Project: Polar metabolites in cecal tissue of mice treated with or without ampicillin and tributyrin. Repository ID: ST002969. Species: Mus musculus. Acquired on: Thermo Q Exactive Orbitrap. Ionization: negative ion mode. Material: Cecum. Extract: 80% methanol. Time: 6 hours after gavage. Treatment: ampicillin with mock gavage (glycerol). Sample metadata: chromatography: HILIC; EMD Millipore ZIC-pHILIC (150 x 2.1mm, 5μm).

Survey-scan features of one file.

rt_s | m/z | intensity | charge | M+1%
292 | 145.087 | 1.8e5 | - | -
292 | 57.034 | 1.6e5 | - | -
292 | 409.236 | 1.4e5 | - | -
292 | 335.223 | 1.4e5 | - | -
292 | 110.025 | 1.4e5 | - | -
292 | 189.113 | 1.2e5 | - | -
292 | 121.030 | 1.2e5 | - | -
292 | 205.035 | 1.2e5 | - | -
292 | 311.223 | 1.2e5 | - | -
292 | 247.072 | 1.0e5 | - | -
292 | 171.103 | 1.0e5 | - | -
292 | 161.083 | 9.9e4 | - | -
292 | 273.065 | 9.9e4 | - | -
292 | 185.082 | 9.8e4 | - | -
292 | 143.071 | 9.8e4 | - | -
292 | 113.061 | 9.5e4 | - | -
292 | 269.104 | 8.9e4 | - | -
292 | 213.077 | 7.9e4 | - | -
292 | 203.002 | 7.7e4 | - | -
292 | 217.108 | 7.4e4 | - | -
292 | 185.046 | 7.3e4 | - | -
292 | 151.040 | 7.1e4 | - | -
292 | 199.061 | 6.9e4 | - | -
292 | 229.156 | 6.6e4 | - | -
292 | 227.202 | 6.6e4 | - | -
292 | 159.030 | 6.0e4 | - | -
292 | 250.075 | 5.9e4 | - | -
292 | 231.087 | 5.9e4 | - | -
292 | 127.077 | 5.8e4 | - | -
292 | 139.076 | 5.2e4 | - | -
292 | 227.092 | 5.2e4 | - | -
292 | 170.082 | 5.1e4 | - | -
292 | 285.126 | 4.9e4 | - | -
292 | 97.066 | 4.8e4 | - | -
292 | 391.179 | 4.8e4 | - | -
292 | 245.103 | 4.5e4 | - | -
292 | 169.087 | 4.2e4 | - | -
292 | 192.981 | 4.1e4 | - | -
292 | 141.056 | 3.9e4 | - | -
292 | 135.051 | 3.7e4 | - | -
292 | 214.109 | 3.3e4 | - | -
292 | 466.294 | 3.1e5 | 1 | 23
292 | 460.284 | 3.1e5 | 1 | 25
292 | 462.257 | 3.0e5 | 2 | 35
292 | 450.299 | 2.8e5 | 1 | 24
292 | 517.229 | 2.3e5 | - | -
292 | 512.298 | 2.3e5 | - | -
292 | 843.436 | 2.1e5 | - | -
292 | 526.315 | 2.1e5 | 1 | 34
292 | 504.310 | 2.0e5 | 1 | 36
292 | 449.327 | 2.0e5 | 1 | 39
292 | 495.747 | 2.0e5 | - | -
292 | 526.351 | 1.8e5 | - | -
292 | 607.349 | 1.5e5 | 1 | 46
292 | 469.138 | 1.5e5 | - | -
292 | 525.199 | 1.4e5 | - | -
292 | 469.266 | 1.4e5 | - | -
292 | 505.129 | 1.4e5 | 1 | 30
292 | 545.260 | 1.1e5 | - | -
292 | 633.401 | 1.1e5 | 1 | 41
292 | 474.262 | 1.0e5 | - | -
292 | 621.364 | 8.8e4 | 1 | 46
292 | 562.314 | 8.4e4 | - | -
292 | 453.263 | 7.9e4 | - | -
292 | 534.356 | 6.7e4 | - | -
292 | 697.357 | 6.0e4 | - | -
292 | 456.261 | 5.9e4 | - | -
292 | 473.327 | 5.5e4 | - | -
292 | 491.156 | 5.3e4 | - | -
292 | 491.229 | 5.3e4 | - | -
292 | 445.296 | 4.7e4 | - | -
292 | 461.145 | 4.4e4 | - | -
292 | 595.384 | 4.2e4 | - | -
292 | 798.529 | 4.0e4 | - | -
292 | 467.213 | 3.8e4 | - | -
293 | 118.041 | 3.0e5 | - | -
293 | 66.010 | 2.7e5 | - | -
293 | 200.078 | 2.6e5 | - | -
293 | 115.040 | 2.5e5 | - | -
293 | 159.068 | 2.4e5 | - | -
293 | 148.052 | 2.4e5 | - | -
293 | 72.991 | 2.2e5 | - | -
293 | 171.067 | 2.2e5 | - | -
293 | 202.109 | 2.2e5 | - | -
293 | 163.063 | 2.1e5 | - | -
293 | 349.002 | 2.1e5 | - | -
293 | 150.067 | 2.1e5 | - | -
293 | 96.057 | 2.0e5 | - | -
293 | 122.036 | 2.0e5 | - | -
293 | 186.078 | 1.9e5 | - | -
293 | 95.025 | 1.9e5 | - | -
293 | 401.164 | 1.8e5 | - | -
293 | 86.025 | 1.5e5 | - | -
293 | 116.025 | 1.4e5 | - | -
293 | 172.063 | 1.4e5 | - | -
293 | 146.072 | 1.3e5 | - | -
293 | 149.047 | 1.3e5 | - | -
293 | 391.285 | 1.3e5 | 1 | 33
293 | 67.030 | 1.2e5 | - | -
293 | 175.062 | 1.2e5 | - | -
293 | 113.036 | 1.1e5 | - | -
293 | 104.026 | 1.1e5 | - | -
293 | 343.213 | 1.0e5 | - | -
293 | 328.249 | 1.0e5 | - | -
293 | 93.010 | 9.8e4 | - | -
293 | 172.098 | 9.5e4 | - | -
293 | 162.067 | 9.3e4 | - | -
293 | 189.078 | 8.1e4 | - | -
293 | 225.089 | 8.0e4 | - | -
293 | 187.089 | 7.9e4 | - | -
293 | 80.025 | 7.7e4 | - | -
293 | 173.118 | 7.6e4 | - | -
293 | 202.073 | 6.4e4 | - | -
293 | 190.073 | 6.3e4 | - | -
293 | 94.030 | 5.5e4 | - | -
293 | 270.125 | 4.9e4 | - | -
293 | 150.002 | 4.6e4 | - | -
293 | 127.040 | 4.4e4 | - | -
293 | 233.039 | 3.7e4 | - | -
294 | 496.304 | 3.0e5 | 1 | 26
294 | 643.289 | 2.9e5 | 1 | 30
294 | 621.305 | 2.5e5 | 1 | 31
294 | 840.572 | 1.5e5 | 1 | 20
294 | 785.518 | 1.1e5 | - | -
294 | 759.502 | 8.5e4 | - | -
294 | 533.043 | 7.0e4 | - | -
294 | 647.322 | 6.8e4 | - | -
294 | 744.519 | 6.8e4 | - | -
294 | 772.517 | 6.5e4 | - | -
294 | 664.419 | 6.4e4 | - | -
294 | 645.304 | 6.3e4 | - | -
294 | 520.377 | 5.2e4 | - | -
294 | 635.380 | 5.0e4 | - | -
294 | 645.495 | 4.9e4 | - | -
294 | 636.387 | 4.6e4 | - | -
294 | 449.146 | 4.4e4 | - | -
294 | 488.247 | 4.1e4 | - | -
294 | 732.483 | 4.0e4 | - | -
295 | 214.145 | 1.6e5 | - | -
295 | 60.977 | 1.5e5 | - | -
295 | 342.088 | 1.2e5 | - | -
295 | 135.045 | 6.1e4 | - | -
295 | 236.092 | 5.9e4 | - | -
295 | 494.362 | 1.3e5 | - | -
295 | 844.607 | 8.7e4 | - | -
295 | 723.494 | 7.4e4 | 1 | 50
295 | 559.167 | 7.1e4 | - | -
295 | 561.251 | 6.7e4 | 1 | 30
295 | 535.040 | 6.6e4 | - | -
295 | 578.347 | 5.5e4 | - | -
295 | 548.409 | 4.4e4 | - | -
295 | 475.125 | 4.1e4 | - | -
295 | 457.236 | 4.1e4 | - | -
295 | 645.451 | 4.0e4 | - | -
295 | 513.288 | 3.9e4 | - | -
295 | 753.564 | 3.7e4 | - | -
295 | 468.274 | 3.3e4 | - | -
297 | 61.008 | 1.3e5 | - | -
297 | 72.992 | 1.0e5 | - | -
297 | 257.078 | 4.1e4 | - | -
297 | 674.486 | 6.1e4 | - | -
297 | 580.362 | 5.9e4 | 1 | 38
297 | 608.394 | 4.6e4 | - | -
297 | 772.553 | 3.7e4 | - | -
299 | 287.088 | 2.5e5 | - | -
299 | 163.025 | 1.0e5 | - | -
299 | 134.895 | 5.8e4 | - | -
299 | 197.057 | 3.4e4 | - | -
299 | 590.193 | 3.3e4 | - | -
301 | 60.978 | 1.4e5 | - | -
301 | 114.936 | 1.2e5 | - | -
302 | 61.008 | 1.3e5 | - | -
302 | 277.059 | 7.0e4 | - | -
302 | 124.040 | 3.4e4 | - | -
302 | 61.024 | 3.3e4 | - | -
303 | 441.406 | 6.0e4 | - | -
304 | 147.068 | 3.1e5 | - | -
304 | 136.052 | 3.0e5 | - | -
304 | 134.036 | 2.9e5 | - | -
304 | 171.068 | 2.8e5 | - | -
304 | 163.063 | 2.7e5 | - | -
304 | 159.068 | 2.5e5 | - | -
304 | 150.067 | 2.4e5 | - | -
304 | 157.052 | 2.4e5 | - | -
304 | 148.052 | 2.3e5 | - | -
304 | 105.046 | 2.3e5 | - | -
304 | 123.056 | 2.3e5 | - | -
304 | 108.057 | 2.2e5 | - | -
304 | 186.078 | 2.2e5 | - | -
304 | 124.052 | 2.1e5 | - | -
304 | 81.046 | 1.8e5 | - | -
304 | 134.072 | 1.7e5 | - | -
304 | 108.020 | 1.7e5 | - | -
304 | 90.010 | 1.7e5 | - | -
304 | 144.057 | 1.6e5 | - | -
304 | 149.047 | 1.5e5 | - | -
304 | 138.067 | 1.5e5 | - | -
304 | 172.063 | 1.5e5 | - | -
304 | 173.083 | 1.4e5 | - | -
304 | 177.078 | 1.3e5 | - | -
